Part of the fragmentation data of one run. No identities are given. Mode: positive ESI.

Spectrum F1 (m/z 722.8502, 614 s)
m/z, relative abundance
218.8934, 2
221.0166, 3
235.0117, 3
247.0370, 6
254.9038, 2
283.1774, 3
291.0081, 15
291.9890, 3
299.0036, 5
309.0095, 4
310.9594, 1
317.0004, 4
334.6931, 3
335.0185, 12
336.1134, 3
342.9904, 5
353.0706, 2
359.1996, 2
367.0532, 2
395.1449, 2
397.0303, 3
425.1041, 2
441.0755, 1
529.2504, 2
573.1917, 2
579.2091, 6
580.1506, 3
612.2725, 1
660.9641, 1
661.3525, 3
661.9021, 2
703.8132, 2
704.7963, 2
705.3853, 100
706.3076, 21
706.4500, 5

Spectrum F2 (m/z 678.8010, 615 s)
m/z, relative abundance
217.0433, 1
221.0089, 4
235.0278, 2
247.1008, 5
248.1539, 1
253.0035, 1
255.0317, 3
278.9875, 2
289.0741, 1
291.1017, 15
292.1296, 3
299.0667, 2
304.9496, 2
308.9993, 2
314.9995, 2
317.0513, 2
335.0265, 7
343.1075, 3
397.0526, 1
441.1208, 1
441.8722, 1
485.1318, 1
535.1276, 4
572.2576, 1
573.2010, 6
574.2799, 2
617.2744, 4
618.3160, 2
629.3154, 2
660.7393, 2
661.3217, 100
662.2720, 16
662.4186, 3

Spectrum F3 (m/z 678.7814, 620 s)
m/z, relative abundance
220.9577, 2
234.9451, 4
247.0528, 2
273.0834, 2
279.0887, 1
291.0640, 18
292.1111, 4
298.9526, 2
305.0309, 2
308.7416, 2
308.9995, 2
315.0128, 3
317.1482, 1
334.7468, 1
335.0551, 12
335.9647, 2
343.0964, 2
352.9383, 1
397.0262, 2
402.9354, 2
426.1162, 1
447.1009, 2
485.0773, 1
490.9910, 1
535.1736, 4
536.1788, 1
573.2073, 4
573.3596, 1
574.2137, 2
611.2605, 2
617.5451, 1
618.2371, 1
660.3109, 1
660.5286, 1
661.3543, 100
662.3312, 23

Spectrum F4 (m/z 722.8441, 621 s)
m/z, relative abundance
234.9348, 3
247.0331, 3
255.0695, 2
291.0927, 22
292.1529, 2
308.9732, 6
310.9579, 3
316.9965, 5
334.6658, 6
335.0020, 20
340.9907, 2
353.0475, 4
378.2428, 3
386.9219, 2
396.9894, 3
408.8969, 2
410.0225, 2
440.8738, 2
441.1485, 2
485.1631, 2
529.3345, 2
557.2917, 2
579.2838, 5
580.1276, 2
616.8895, 2
617.2790, 4
617.5521, 2
661.1122, 3
661.3717, 5
695.2407, 3
702.4263, 2
703.3232, 3
704.4482, 3
705.3745, 100
706.0957, 10
706.3898, 26

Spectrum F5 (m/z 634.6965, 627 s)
m/z, relative abundance
176.9558, 3
209.0016, 2
210.9285, 2
217.0152, 2
217.9908, 2
218.9279, 2
220.9237, 2
254.9743, 5
276.9913, 2
278.8393, 3
289.0571, 2
291.0173, 12
292.0429, 2
299.0043, 3
314.9132, 2
317.0206, 4
327.3672, 2
335.0544, 9
336.0730, 6
367.8685, 4
385.9458, 5
386.7717, 2
466.4619, 2
468.1791, 2
484.9125, 2
491.0000, 5
498.0562, 3
529.1556, 6
529.4666, 3
561.2093, 3
573.2765, 3
594.1224, 2
596.2429, 2
615.2842, 4
617.3030, 100
618.3345, 16

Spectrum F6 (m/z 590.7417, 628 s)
m/z, relative abundance
176.9337, 4
209.0408, 2
211.1154, 1
215.0201, 1
219.0068, 3
234.9637, 2
247.1955, 2
255.0114, 3
265.2108, 1
271.0530, 2
272.9024, 1
291.0464, 11
292.1622, 4
305.7094, 2
323.0061, 2
335.0017, 3
335.1745, 1
343.0557, 4
360.0001, 3
379.0073, 3
381.0852, 2
403.0253, 2
440.9299, 2
446.9657, 13
447.1288, 3
485.2867, 3
486.0543, 1
529.2669, 3
556.0844, 1
570.3442, 2
572.0510, 1
572.6158, 2
573.2491, 100
573.9508, 4
574.2373, 20
588.4554, 2

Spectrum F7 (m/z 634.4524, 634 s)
m/z, relative abundance
193.0529, 3
220.9722, 3
242.7447, 3
266.0213, 3
288.9218, 5
291.0875, 11
292.0547, 5
305.8969, 5
334.9642, 10
335.9596, 4
349.2098, 3
377.9591, 5
382.1156, 4
385.8030, 5
386.0488, 3
397.0215, 6
459.2094, 4
491.0283, 6
491.3045, 6
520.1337, 4
529.2457, 7
545.8656, 5
549.0530, 3
561.2034, 4
573.0535, 5
588.4289, 3
597.0535, 4
599.3350, 3
599.8346, 4
614.1139, 5
614.4581, 3
614.6190, 3
615.4753, 7
616.4296, 8
617.2999, 100
618.3582, 23

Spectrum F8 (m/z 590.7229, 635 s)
m/z, relative abundance
218.9282, 7
269.8833, 4
291.1138, 31
292.0534, 7
305.8350, 4
332.9594, 8
360.9913, 5
367.2094, 5
372.9013, 4
375.0531, 4
381.0538, 7
383.8971, 7
426.2718, 8
432.9601, 4
447.0242, 4
462.2406, 4
463.1155, 6
467.2715, 6
475.1523, 5
476.1782, 4
485.0306, 6
486.8035, 9
507.2351, 6
513.1202, 6
529.1368, 9
530.2246, 8
531.0229, 5
543.9330, 8
555.2406, 6
570.2406, 6
570.5277, 6
571.4324, 10
572.3096, 11
573.2032, 100
573.9637, 10
574.3546, 18

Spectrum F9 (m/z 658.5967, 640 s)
m/z, relative abundance
282.0347, 4
285.0746, 3
337.9700, 3
374.0182, 3
374.2882, 3
374.8042, 1
376.8831, 1
382.0735, 2
385.9614, 1
410.9299, 1
411.9821, 2
412.6791, 1
459.0817, 2
549.3275, 1
566.1726, 3
567.3486, 5
582.3458, 2
583.9613, 4
584.3171, 65
585.2231, 21
595.2410, 1
609.4320, 1
609.8759, 1
610.4233, 4
611.3165, 1
638.0479, 2
638.3104, 6
638.4726, 5
638.8915, 1
639.3854, 6
639.7633, 6
640.3105, 100
641.2733, 46
642.1309, 1
642.4132, 2
653.9156, 2

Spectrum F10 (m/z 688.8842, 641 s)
m/z, relative abundance
208.8306, 12
216.9909, 12
259.0530, 11
265.0530, 14
273.9594, 12
277.2915, 18
358.9886, 12
359.2465, 21
382.8343, 16
386.9353, 11
403.9374, 27
429.9222, 17
439.8744, 25
447.0739, 34
458.9286, 13
463.1781, 12
483.4603, 21
504.5942, 12
515.2399, 14
551.4108, 16
559.2499, 100
594.3342, 13
597.2412, 14
612.2493, 12
623.9906, 12
643.3384, 43
659.0530, 14
667.3257, 27
668.1815, 11
668.3651, 11
668.8575, 22
669.2665, 50
669.5184, 27
670.2668, 31
671.3896, 53
671.8693, 13

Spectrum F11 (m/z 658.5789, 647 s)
m/z, relative abundance
221.0366, 4
246.9279, 2
263.0638, 2
266.0844, 3
271.1602, 5
279.9594, 3
305.9330, 3
315.0452, 8
315.9889, 5
352.9605, 4
370.9955, 5
374.8990, 2
377.2052, 4
386.7776, 3
403.8972, 3
411.0841, 4
415.0981, 4
415.9365, 4
418.8665, 3
458.9965, 26
460.0453, 9
466.1788, 2
531.2100, 2
537.2720, 4
553.3208, 7
584.2869, 4
595.5305, 3
598.4250, 4
638.2952, 8
639.3035, 2
639.8046, 4
640.3960, 26
640.8166, 4
641.3810, 100
641.9902, 4
642.3585, 25

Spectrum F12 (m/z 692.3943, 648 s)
m/z, relative abundance
221.0447, 5
305.1260, 12
342.1078, 5
349.0103, 6
357.9592, 4
368.0181, 4
368.9638, 10
385.9494, 10
386.9177, 18
399.9037, 5
404.0100, 5
409.7999, 5
427.9923, 42
429.0307, 6
445.9848, 35
446.8600, 13
482.0809, 11
490.9638, 6
535.0675, 12
560.2306, 6
579.2448, 21
587.1962, 6
592.3969, 5
614.2666, 7
615.2574, 7
631.1059, 6
632.3531, 14
647.4640, 5
655.2974, 5
656.1676, 4
672.0697, 12
673.2159, 8
674.3376, 100
675.3086, 66
676.3483, 11
682.6487, 6

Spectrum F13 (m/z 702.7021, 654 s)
m/z, relative abundance
194.9906, 4
221.0404, 12
232.9906, 4
245.0269, 5
277.1098, 5
350.1779, 5
358.9170, 6
371.8033, 7
385.9541, 18
402.3367, 6
403.2222, 8
404.9905, 5
440.0352, 14
441.0002, 7
465.1100, 5
491.2538, 4
503.2224, 27
503.9675, 9
514.1701, 5
520.0969, 6
534.8345, 4
554.3165, 6
555.2661, 5
573.1788, 5
580.2170, 4
597.2472, 4
641.3303, 9
667.3347, 45
682.3175, 8
682.6157, 5
682.8068, 8
683.4868, 14
684.3009, 46
685.3794, 100
686.3351, 13
686.4944, 9

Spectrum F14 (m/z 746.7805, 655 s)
m/z, relative abundance
220.7709, 8
264.9378, 11
266.9281, 8
282.8654, 8
309.0852, 10
315.0547, 17
315.8352, 10
328.7098, 9
352.9950, 11
369.9595, 9
377.0494, 11
440.8343, 10
442.8464, 8
509.1604, 16
547.2003, 66
548.1766, 14
553.1828, 9
570.0530, 9
587.1652, 9
602.1154, 8
603.1887, 13
604.3896, 9
662.3763, 12
684.3541, 8
685.2166, 18
689.3967, 8
700.2725, 13
709.3679, 12
710.4921, 10
726.6047, 13
727.3219, 25
728.1556, 9
728.7101, 15
729.4971, 100
730.0878, 11
730.4481, 21

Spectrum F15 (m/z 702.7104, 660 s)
m/z, relative abundance
221.0932, 6
268.9281, 5
271.0178, 14
283.0924, 9
302.9045, 6
314.9679, 9
316.0571, 10
355.0531, 5
358.0760, 13
367.9483, 4
369.0073, 5
370.9013, 5
375.9792, 5
377.0220, 4
385.9836, 66
387.0102, 21
388.8342, 4
411.9344, 5
439.9503, 29
459.1040, 10
502.7577, 6
503.1212, 66
504.1242, 13
569.3035, 7
641.3745, 8
644.1812, 6
664.4073, 6
666.2109, 5
682.3891, 5
682.6357, 11
683.0991, 5
683.3242, 6
684.3603, 100
685.0107, 15
685.4141, 99
686.3778, 18

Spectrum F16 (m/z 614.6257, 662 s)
m/z, relative abundance
176.9660, 8
201.1167, 2
221.0090, 8
222.9774, 2
265.0065, 5
270.7429, 4
271.2133, 3
308.8581, 5
309.8813, 4
314.7662, 3
315.0422, 6
315.2827, 2
327.0500, 10
341.8345, 3
370.7962, 5
371.0652, 8
372.7613, 3
401.0529, 3
415.0671, 86
416.0604, 18
463.9618, 3
470.9907, 2
492.1788, 3
509.2007, 10
510.2531, 3
553.4572, 3
579.0147, 2
579.2698, 4
580.2881, 6
593.2719, 3
595.1899, 3
596.3573, 10
596.8198, 6
597.2918, 100
598.0354, 6
598.3286, 19

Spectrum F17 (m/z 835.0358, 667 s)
m/z, relative abundance
264.9999, 4
266.9783, 3
270.9200, 7
271.1415, 5
272.0565, 2
283.0129, 2
308.7025, 2
308.9694, 5
314.7575, 3
315.0994, 10
315.9348, 3
352.8790, 4
353.0701, 2
354.9357, 2
371.0143, 2
371.8343, 2
397.0478, 8
415.0807, 2
421.1985, 2
441.0156, 3
547.0958, 3
597.2367, 2
635.0120, 3
635.3226, 19
636.2600, 2
641.2670, 2
674.3032, 2
712.3981, 3
729.3481, 5
773.2160, 7
773.4756, 2
815.6200, 2
816.2830, 3
817.5490, 100
818.2175, 8
818.5431, 34

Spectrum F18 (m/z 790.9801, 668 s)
m/z, relative abundance
221.0274, 2
265.0299, 5
267.0721, 2
271.1188, 13
272.0857, 1
283.0037, 4
309.0648, 3
314.2513, 2
315.0109, 15
315.1638, 3
327.0976, 2
353.0124, 7
355.0471, 2
357.8383, 1
397.0097, 5
398.0487, 2
399.1725, 1
415.1405, 2
421.1202, 2
441.0052, 3
465.1878, 3
485.1102, 3
503.1429, 3
509.1925, 3
547.1776, 3
553.3289, 3
591.2630, 19
592.0230, 1
592.3127, 3
641.1918, 2
685.1122, 1
685.4690, 7
729.4069, 5
730.5522, 2
773.4836, 100
774.4055, 44

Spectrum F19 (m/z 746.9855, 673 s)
m/z, relative abundance
220.9916, 6
264.9929, 7
267.0129, 3
270.7124, 3
271.0121, 7
282.9922, 3
308.9429, 7
310.9612, 5
315.0613, 17
353.1207, 3
371.1587, 3
396.9415, 4
414.7094, 2
440.8917, 3
459.0041, 4
465.1267, 3
482.9948, 2
503.0444, 3
547.1774, 34
548.2767, 2
552.9982, 5
597.3217, 7
640.8196, 4
641.1236, 3
641.3889, 7
685.2310, 2
685.4390, 5
696.3343, 2
707.9910, 2
709.3679, 3
712.3661, 2
726.3339, 3
728.5266, 3
728.9068, 7
729.4493, 100
730.3575, 27

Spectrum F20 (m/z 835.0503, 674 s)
m/z, relative abundance
259.1785, 13
270.7344, 14
271.0373, 24
308.9730, 17
314.8636, 35
352.9376, 13
439.0750, 11
547.1267, 10
582.4910, 13
588.4592, 10
605.1534, 20
618.2722, 21
635.2374, 30
636.3713, 11
647.6199, 16
651.2180, 11
705.2510, 11
751.5052, 24
767.5190, 10
768.5190, 10
769.1833, 10
773.3938, 23
788.3492, 15
789.1676, 13
797.4128, 15
797.6667, 12
798.4166, 13
800.3344, 11
814.3970, 24
815.2564, 14
816.5776, 20
817.2129, 16
817.5493, 100
818.2416, 13
818.5991, 45
833.3961, 12

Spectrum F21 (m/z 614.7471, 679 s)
m/z, relative abundance
177.0369, 3
177.9352, 2
183.1162, 1
221.0218, 6
222.9929, 1
227.0144, 3
238.9838, 2
239.9336, 1
264.9700, 4
271.0589, 7
282.9884, 2
308.9767, 4
309.8903, 1
314.6968, 2
314.9159, 2
315.1199, 5
316.0906, 2
326.9626, 1
327.1982, 1
353.0162, 3
377.9594, 1
415.0404, 17
416.0080, 1
509.1759, 3
552.9755, 1
553.2295, 2
553.4020, 1
554.1367, 1
578.4656, 1
596.3556, 1
597.3566, 100
597.9581, 2
598.3944, 17

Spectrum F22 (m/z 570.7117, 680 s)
m/z, relative abundance
176.9929, 3
183.1120, 1
221.0562, 4
265.0249, 2
270.2946, 2
271.0786, 3
271.8605, 1
282.9595, 1
315.0784, 4
326.9913, 2
353.0645, 2
371.0206, 18
372.0502, 4
421.0669, 2
465.2121, 4
509.2560, 2
553.2263, 100
554.2604, 26

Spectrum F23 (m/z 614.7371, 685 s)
m/z, relative abundance
221.0346, 3
235.0103, 2
244.9312, 1
264.9879, 7
270.1579, 2
271.0740, 6
283.0107, 1
308.9679, 2
313.9570, 2
315.0790, 9
321.0179, 2
327.2018, 3
328.1021, 4
332.9176, 4
353.0868, 3
353.8877, 3
402.3877, 1
415.0338, 31
416.0457, 3
421.1074, 1
431.8739, 1
465.0504, 3
509.1491, 1
509.4248, 2
510.3280, 2
533.2350, 2
553.2368, 6
556.0438, 2
557.0737, 1
577.1937, 4
589.0274, 2
594.2466, 2
595.2080, 1
596.4265, 5
597.2999, 100
598.3754, 16

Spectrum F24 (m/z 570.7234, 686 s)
m/z, relative abundance
176.9676, 2
182.9643, 2
220.9420, 2
264.9850, 3
271.0258, 6
281.9599, 3
283.0117, 2
315.0691, 3
316.1656, 2
325.7722, 1
327.0397, 3
341.9147, 2
343.1010, 2
353.0844, 2
354.8660, 1
359.0632, 1
364.0234, 1
371.0533, 25
372.0097, 6
420.9973, 2
423.0535, 1
465.1861, 2
468.2208, 1
487.1033, 2
535.1808, 1
551.2601, 1
552.1899, 2
552.8282, 7
553.2884, 100
554.2786, 27
555.3018, 1

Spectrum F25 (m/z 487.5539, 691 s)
m/z, relative abundance
334.0742, 8
338.1291, 38
343.2081, 12
375.1457, 18
397.0623, 100
398.0557, 33
400.8638, 18
411.4902, 33
417.2410, 29
417.9908, 35
420.8668, 18
440.9919, 35
456.2402, 39
458.4283, 46
467.8993, 28
468.2922, 17
469.3237, 2
471.0827, 68

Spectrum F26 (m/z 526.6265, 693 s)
m/z, relative abundance
174.9280, 2
176.9893, 2
199.1879, 2
220.9482, 2
221.9588, 1
224.8033, 2
239.0700, 2
270.9676, 1
283.0131, 3
308.0842, 1
309.0217, 2
314.9421, 3
315.1808, 6
326.9933, 26
328.0404, 5
357.8345, 1
397.1797, 1
402.2718, 1
443.0849, 3
464.9911, 3
465.4387, 1
466.2119, 2
491.3027, 2
492.1788, 2
506.2086, 1
509.2097, 100
510.1868, 36

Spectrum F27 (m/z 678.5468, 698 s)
m/z, relative abundance
236.9695, 3
258.9757, 2
284.9910, 7
288.8342, 3
294.9695, 2
312.8953, 2
322.9221, 2
336.9128, 2
344.0036, 2
367.9169, 3
368.9752, 2
386.0338, 36
386.9716, 12
398.8969, 2
404.0095, 9
405.0282, 3
439.9566, 13
477.2748, 3
508.5519, 3
539.2085, 8
548.1953, 2
565.1969, 2
567.3074, 2
574.1782, 2
595.0833, 3
596.8370, 2
601.3949, 2
619.2719, 2
620.1780, 3
633.3450, 5
642.2488, 2
644.1169, 2
657.8667, 2
659.3503, 7
660.3553, 100
661.3145, 29

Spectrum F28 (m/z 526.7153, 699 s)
m/z, relative abundance
147.9928, 3
176.9277, 6
201.0211, 2
224.8968, 6
235.8657, 5
242.8029, 4
256.9293, 13
266.9595, 6
270.0652, 17
281.8654, 4
282.9283, 5
299.3655, 5
325.1768, 2
326.9795, 44
327.8894, 5
350.0211, 2
366.0218, 2
368.9047, 7
371.3025, 3
380.0288, 5
397.2369, 22
400.7094, 17
406.8976, 4
413.1781, 3
443.2096, 5
465.3345, 5
469.0249, 3
478.3969, 5
485.1467, 7
506.3028, 6
507.3658, 7
508.4906, 8
508.8727, 16
509.2566, 100
510.2472, 37
516.3029, 4

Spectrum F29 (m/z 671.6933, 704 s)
m/z, relative abundance
252.8897, 4
290.1157, 1
312.9451, 5
337.0205, 2
365.1477, 1
372.9220, 1
382.9888, 2
384.9814, 3
397.8847, 1
415.0203, 1
442.9312, 69
443.9245, 12
444.9153, 2
459.0634, 4
460.9449, 1
461.2061, 2
462.0891, 1
481.2317, 4
505.2051, 1
523.1467, 1
551.2834, 3
583.2115, 2
601.2061, 2
603.2009, 1
611.2664, 100
612.2668, 23
613.2107, 3
626.4735, 2
634.9288, 1
635.9600, 1
651.2904, 1
652.3692, 2
653.3163, 1
654.2985, 6
655.2642, 5
669.4460, 1

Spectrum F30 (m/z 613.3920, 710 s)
m/z, relative abundance
168.9593, 2
235.1104, 8
260.7465, 2
262.9905, 2
266.9906, 2
269.2091, 2
283.1469, 2
306.9443, 5
315.0847, 1
350.9591, 2
397.0523, 3
398.0523, 2
410.8707, 4
412.0238, 3
412.9281, 3
459.6811, 4
461.0033, 11
461.9059, 3
462.9663, 3
469.0529, 3
480.9601, 2
487.1078, 4
499.1682, 5
525.1469, 3
529.8670, 3
530.1830, 3
530.3665, 2
530.6925, 6
531.1285, 100
532.0500, 54
534.1108, 4
546.2716, 3
593.1348, 7
596.3925, 3
596.9932, 6
597.2751, 18

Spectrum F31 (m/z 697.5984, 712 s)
m/z, relative abundance
252.9503, 2
309.8929, 3
312.8384, 3
313.0098, 2
313.9402, 2
350.9414, 2
402.9708, 2
407.0219, 2
410.9436, 3
412.9810, 4
419.1115, 2
437.0855, 2
440.1478, 2
443.0483, 3
451.0218, 1
461.0572, 2
471.0024, 78
472.0052, 15
472.9977, 2
487.1741, 5
531.7093, 2
553.1591, 3
555.9454, 4
578.2098, 2
581.1631, 3
599.1757, 2
623.2094, 2
637.3107, 100
638.3283, 42
639.3538, 9
640.3873, 16
664.8864, 2
677.0757, 2
680.5156, 4
680.7281, 3
693.4949, 2

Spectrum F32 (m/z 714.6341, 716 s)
m/z, relative abundance
308.0189, 1
309.9796, 4
311.0419, 2
313.0732, 1
365.9901, 2
402.0389, 1
402.8579, 2
403.0582, 1
404.1066, 1
405.2108, 1
410.0008, 1
439.9816, 1
547.2642, 1
547.6093, 1
548.1189, 1
549.2910, 3
549.7505, 2
551.5024, 1
596.2775, 1
622.3367, 4
623.3088, 6
624.2510, 2
638.4569, 5
639.1844, 1
639.4807, 1
639.9141, 3
640.3991, 81
641.3845, 24
666.3953, 5
694.4191, 12
695.1310, 2
695.3326, 1
695.5544, 2
696.4041, 100
696.8173, 1
697.3293, 26

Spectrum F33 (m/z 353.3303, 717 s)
m/z, relative abundance
158.9283, 100
335.0523, 55

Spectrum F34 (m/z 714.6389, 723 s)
m/z, relative abundance
310.0331, 11
310.9924, 1
313.1697, 4
366.0181, 4
368.0775, 2
385.0847, 2
400.9936, 1
402.0483, 2
404.1391, 1
409.9861, 2
433.1564, 4
434.1065, 2
435.0936, 4
440.1418, 2
564.2941, 1
622.3488, 4
623.0380, 1
623.3367, 4
623.8171, 1
638.4359, 5
639.3577, 2
639.5617, 2
640.3965, 84
641.4133, 21
651.3221, 6
653.3224, 1
666.3293, 6
666.6906, 1
667.3104, 2
694.4879, 9
694.6881, 1
695.1253, 3
695.5334, 7
696.4054, 100
697.4130, 26
709.3224, 3

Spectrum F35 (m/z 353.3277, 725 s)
m/z, relative abundance
119.1875, 100

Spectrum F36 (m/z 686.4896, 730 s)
m/z, relative abundance
211.1331, 3
220.8879, 4
222.9016, 3
255.0912, 3
264.9980, 7
298.1639, 3
299.0334, 3
308.2744, 3
309.0195, 6
343.0752, 7
352.9495, 4
370.9902, 5
405.0144, 3
414.9895, 8
428.3690, 3
428.8785, 3
429.9808, 5
441.0270, 4
449.1190, 3
457.0187, 10
459.0502, 29
460.0968, 7
493.2097, 3
515.1475, 4
537.3383, 3
575.4816, 3
581.3334, 12
611.4142, 3
624.3044, 4
625.3030, 17
626.3194, 5
666.4989, 4
667.4641, 5
668.4861, 7
669.3834, 100
670.3979, 19

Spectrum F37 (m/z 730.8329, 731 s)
m/z, relative abundance
266.9662, 4
282.9987, 7
308.9613, 7
342.9634, 8
352.8976, 7
370.8521, 4
397.0056, 4
399.0452, 6
448.9761, 7
459.0477, 4
467.9906, 5
473.1779, 4
503.0991, 23
521.2091, 4
559.2773, 5
563.7847, 6
587.6467, 5
599.0540, 4
617.4214, 52
618.3444, 20
619.4357, 6
637.9724, 4
669.1971, 6
673.4516, 6
683.3880, 24
684.4680, 10
685.4480, 5
693.3625, 5
710.1517, 8
710.3577, 7
711.3273, 8
711.5182, 5
712.4256, 9
713.4332, 100
714.4795, 19
718.4791, 4

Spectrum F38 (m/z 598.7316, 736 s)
m/z, relative abundance
177.0322, 2
179.0206, 1
201.0843, 1
220.9703, 2
223.0216, 2
229.1468, 1
264.8641, 2
281.1124, 1
283.0922, 2
298.9044, 5
308.9534, 3
314.7723, 1
340.8343, 1
343.0435, 5
352.0855, 1
352.9999, 2
371.0453, 20
372.0666, 2
386.9364, 3
406.1470, 1
409.9595, 1
444.0847, 3
449.0217, 1
450.0276, 2
461.0593, 2
493.2646, 6
537.3280, 4
538.0228, 2
578.3639, 2
579.5222, 1
580.1537, 2
580.3730, 2
580.8199, 8
581.3394, 100
581.9939, 4
582.3597, 22

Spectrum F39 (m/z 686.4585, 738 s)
m/z, relative abundance
211.0245, 7
220.9518, 7
265.0401, 8
340.8076, 5
371.0786, 15
406.2023, 6
412.9999, 4
415.0663, 8
442.9383, 24
443.8972, 9
449.1527, 6
458.6743, 6
459.0801, 74
460.0205, 13
503.0548, 5
537.3086, 4
573.2756, 25
573.3969, 6
603.1833, 4
609.5381, 5
623.3369, 7
624.3781, 5
625.3068, 49
626.2832, 15
640.0934, 9
650.4901, 4
666.3860, 15
666.7366, 24
667.3578, 11
667.6853, 6
668.2014, 8
668.6371, 14
668.9569, 20
669.4580, 100
670.2004, 8
670.4116, 16

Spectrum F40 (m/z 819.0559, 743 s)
m/z, relative abundance
264.9129, 2
268.0159, 2
299.0312, 8
308.9986, 6
310.8276, 2
343.0901, 8
353.0233, 10
355.0621, 3
371.1104, 2
397.0088, 3
398.9756, 2
415.1043, 2
440.8664, 2
441.0669, 2
449.0469, 2
485.1353, 2
487.1964, 2
493.1585, 5
504.0899, 2
529.1320, 2
537.1418, 4
547.2760, 2
573.2147, 2
591.2373, 27
592.1041, 2
592.3248, 2
625.6827, 2
669.3079, 3
713.4480, 6
714.4008, 2
757.4050, 6
781.9723, 2
800.5118, 5
800.9979, 12
801.5330, 100
802.4319, 30

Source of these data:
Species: Fungi
MS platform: amaZon X
Preparation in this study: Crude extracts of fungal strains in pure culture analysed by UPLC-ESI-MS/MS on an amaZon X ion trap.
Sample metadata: setting: root endosphere isolate; material: crude extract of pure fungal culture; method: UPLC-ESI-MS/MS, amaZon X
Study: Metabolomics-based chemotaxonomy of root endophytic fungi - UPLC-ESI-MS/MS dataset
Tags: Endophytes, Fungi
MassIVE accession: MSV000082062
